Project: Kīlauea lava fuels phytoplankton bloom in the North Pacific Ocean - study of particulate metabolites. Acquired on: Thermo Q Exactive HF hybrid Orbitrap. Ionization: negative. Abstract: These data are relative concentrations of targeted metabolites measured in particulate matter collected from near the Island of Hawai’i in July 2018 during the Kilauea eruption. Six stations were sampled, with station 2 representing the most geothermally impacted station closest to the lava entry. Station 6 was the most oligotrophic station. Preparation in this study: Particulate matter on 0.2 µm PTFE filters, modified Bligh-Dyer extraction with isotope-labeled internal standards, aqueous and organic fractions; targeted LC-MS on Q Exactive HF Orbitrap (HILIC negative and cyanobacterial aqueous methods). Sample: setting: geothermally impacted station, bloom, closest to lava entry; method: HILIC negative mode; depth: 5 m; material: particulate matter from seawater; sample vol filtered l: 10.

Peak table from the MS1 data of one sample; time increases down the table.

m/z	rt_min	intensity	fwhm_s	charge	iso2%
371.078	1.59	1.6e5	5	-	-
193.159	1.59	1.6e5	4	-	-
483.137	1.59	1.4e5	6	-	-
409.097	1.59	1.2e5	6	-	-
562.875	1.59	9.8e4	19	-	-
223.134	1.59	7.6e4	7	-	-
295.155	1.61	2.1e5	5	-	-
221.154	1.61	1.8e5	6	-	-
341.161	1.61	1.4e5	8	-	-
241.145	1.61	1.3e5	8	-	-
212.872	1.61	9.7e4	41	-	-
256.086	1.61	8.9e4	20	-	-
349.197	1.61	8.0e4	6	-	-
291.161	1.61	8.0e4	6	-	-
267.197	1.62	3.3e5	7	-	-
207.139	1.62	2.7e5	9	-	-
236.106	1.62	1.9e5	7	-	-
197.154	1.62	1.8e5	8	-	-
383.177	1.62	1.7e5	5	-	-
263.166	1.62	1.6e5	9	-	-
372.167	1.62	1.6e5	8	-	-
107.035	1.62	1.4e5	10	-	-
235.170	1.62	1.4e5	15	-	-
385.174	1.62	1.3e5	5	-	-
511.256	1.62	1.3e5	5	-	-
338.240	1.62	1.3e5	4	-	-
249.186	1.62	1.2e5	6	-	-
137.940	1.62	1.1e5	95	-	-
278.143	1.62	7.8e4	4	-	-
151.039	1.62	5.8e4	7	-	-
265.181	1.64	2.1e5	8	-	-
331.192	1.64	1.4e5	8	-	-
229.145	1.64	1.4e5	5	-	-
251.165	1.64	1.1e5	10	-	-
305.176	1.64	1.1e5	6	-	-
426.839	1.64	8.7e4	10	-	-
241.181	1.65	3.6e5	6	-	-
117.018	1.65	3.1e5	6	-	-
211.134	1.65	1.7e5	6	-	-
347.187	1.65	1.4e5	8	-	-
280.265	1.65	1.1e5	31	-	-
311.224	1.65	9.2e4	6	-	-
281.176	1.67	2.1e5	9	-	-
141.001	1.67	2.0e5	33	-	-
269.213	1.67	1.9e5	8	-	-
247.134	1.67	1.9e5	6	-	-
185.154	1.67	1.5e5	8	-	-
527.251	1.67	1.4e5	6	-	-
78.966	1.67	1.1e5	50	-	-
89.023	1.67	9.0e4	8	-	-
214.080	1.68	3.5e5	78	-	-
401.089	1.68	2.9e5	6	-	-
337.239	1.68	1.2e5	5	-	-
107.049	1.68	7.2e4	8	-	-
60.872	1.70	1.1e5	18	-	-
249.970	1.72	2.4e5	102	-	-
285.208	1.72	2.0e5	10	-	-
297.171	1.72	1.3e5	11	-	-
311.187	1.72	1.2e5	8	-	-
327.218	1.72	1.1e5	8	-	-
325.203	1.72	7.2e4	5	-	-
167.053	1.72	6.9e4	8	-	-
227.165	1.72	6.6e4	5	-	-
156.943	1.72	6.3e4	13	-	-
253.145	1.73	2.6e5	8	-	-
349.203	1.73	1.3e5	9	-	-
148.112	1.73	7.1e4	4	-	-
249.032	1.75	2.7e5	4	-	-
209.095	1.75	2.0e5	6	-	-
397.156	1.75	1.6e5	9	-	-
165.040	1.75	1.5e5	6	-	-
433.133	1.75	7.9e4	4	-	-
187.134	1.76	2.6e5	8	-	-
283.192	1.76	1.3e5	11	-	-
102.055	1.76	1.1e5	13	-	-
173.118	1.78	2.3e5	6	-	-
311.151	1.78	1.3e5	10	-	-
61.010	1.78	1.3e5	35	-	-
60.975	1.78	1.2e5	20	-	-
237.114	1.80	1.5e5	5	-	-
213.150	1.80	1.2e5	13	-	-
365.211	1.80	1.0e5	5	-	-
89.042	1.81	2.5e5	6	-	-
274.049	1.81	1.1e5	6	-	-
313.239	1.81	1.1e5	13	-	-
309.208	1.81	1.1e5	13	-	-
199.134	1.81	9.9e4	10	-	-
229.181	1.81	7.4e4	8	-	-
279.124	1.83	1.3e5	6	-	-
429.250	1.83	1.2e5	5	-	-
89.023	1.83	7.3e4	7	-	-
125.899	1.84	1.1e5	15	-	-
61.009	1.84	1.1e5	18	-	-
479.791	1.86	2.1e5	5	-	-
107.035	1.86	1.8e5	7	-	-
207.103	1.86	1.5e5	7	-	-
305.082	1.86	1.1e5	7	-	-
206.163	1.87	8.9e4	18	-	-
96.984	1.87	7.7e4	7	-	-
351.218	1.89	2.0e5	7	-	-
159.102	1.89	1.6e5	7	-	-
139.112	1.89	7.7e4	4	-	-
257.176	1.89	6.7e4	5	-	-
315.146	1.89	5.3e4	5	-	-
213.023	1.90	1.2e5	4	-	-
211.097	1.90	7.7e4	5	-	-
155.946	1.90	6.0e4	8	-	-
215.165	1.92	2.0e5	6	-	-
265.148	1.92	9.6e4	19	-	-
283.156	1.92	8.5e4	13	-	-
87.008	1.92	7.9e4	16	-	-
141.091	1.92	6.9e4	6	-	-
129.055	1.92	6.3e4	7	-	-
235.170	1.93	1.4e5	9	-	-
234.872	1.93	1.0e5	6	-	-
249.970	1.97	2.0e5	14	-	-
183.102	1.97	1.7e5	13	-	-
61.036	1.97	1.6e5	10	-	-
193.551	1.97	1.5e5	5	-	-
165.019	1.97	1.2e5	13	-	-
79.956	1.97	1.1e5	58	-	-
185.118	1.97	9.5e4	12	-	-
238.109	1.97	8.9e4	22	-	-
238.870	1.97	8.5e4	27	-	-
148.112	1.98	7.2e4	17	-	-
256.086	1.98	7.1e4	10	-	-
392.847	2.00	3.0e5	6	-	-
390.848	2.00	2.7e5	6	-	-
60.947	2.00	2.1e5	13	-	-
322.715	2.00	2.0e5	5	-	-
325.185	2.00	1.1e5	27	-	-
281.249	2.00	8.6e4	10	-	-
227.093	2.00	7.8e4	4	-	-
135.044	2.00	7.1e4	7	-	-
320.717	2.01	2.9e5	5	-	-
383.882	2.01	2.5e5	6	-	-
381.882	2.01	2.2e5	6	-	-
224.790	2.01	1.7e5	7	-	-
201.149	2.01	1.5e5	6	-	-
182.837	2.01	1.2e5	5	-	-
226.109	2.01	6.8e4	10	-	-
560.876	2.03	2.4e5	17	-	-
222.791	2.03	1.9e5	7	-	-
562.875	2.03	1.8e5	6	-	-
78.966	2.03	9.3e4	28	-	-
348.870	2.03	7.9e4	7	-	-
606.851	2.03	7.5e4	6	-	-
185.027	2.04	3.0e5	6	-	-
311.169	2.06	9.1e4	27	-	-
89.023	2.06	7.4e4	18	-	-
171.102	2.07	3.4e5	18	-	-
346.872	2.07	7.8e4	12	-	-
192.911	2.07	7.0e4	11	-	-
145.086	2.09	1.4e5	7	-	-
112.985	2.09	8.7e4	19	-	-
61.004	2.10	1.2e5	13	-	-
227.796	2.12	1.3e5	13	-	-
82.953	2.12	8.0e4	19	-	-
206.163	2.14	8.1e4	5	-	-
174.954	2.14	7.2e4	19	-	-
366.036	2.15	9.3e4	13	-	-
137.027	2.15	7.6e4	13	-	-
222.970	2.15	6.5e4	9	-	-
343.213	2.17	1.1e5	15	-	-
60.974	2.17	1.1e5	14	-	-
411.090	2.17	1.1e5	16	-	-
146.024	2.17	6.7e4	14	-	-
273.077	2.17	6.5e4	7	-	-
61.009	2.18	1.4e5	28	-	-
79.956	2.18	6.6e4	5	-	-
138.019	2.20	2.5e5	7	-	-
154.087	2.20	2.2e5	13	-	-
426.839	2.20	9.9e4	33	-	-
338.910	2.20	9.0e4	14	-	-
137.023	2.21	1.7e5	4	-	-
227.798	2.21	1.2e5	17	-	-
148.112	2.21	6.7e4	9	-	-
129.055	2.23	1.3e5	13	-	-
229.156	2.23	1.2e5	9	-	-
151.039	2.23	8.6e4	11	-	-
93.000	2.24	3.2e5	4	-	-
60.957	2.24	2.0e5	7	-	-
297.135	2.24	1.8e5	7	-	-
107.049	2.24	1.1e5	11	-	-
121.028	2.26	3.6e5	7	-	-
171.011	2.26	2.7e5	4	-	-
163.076	2.26	1.9e5	15	-	-
360.240	2.26	1.7e5	4	-	-
127.050	2.26	1.3e5	5	-	-
238.109	2.26	8.9e4	5	-	-
170.082	2.26	8.4e4	23	-	-
250.145	2.26	8.3e4	20	-	-
241.997	2.26	8.0e4	5	-	-
301.121	2.28	2.0e5	4	-	-
199.097	2.28	1.3e5	15	-	-
183.102	2.28	1.1e5	7	-	-
189.113	2.28	7.9e4	4	-	-
173.118	2.29	3.6e5	4	-	-
546.258	2.29	3.2e5	4	-	-
135.044	2.29	2.9e5	5	-	-
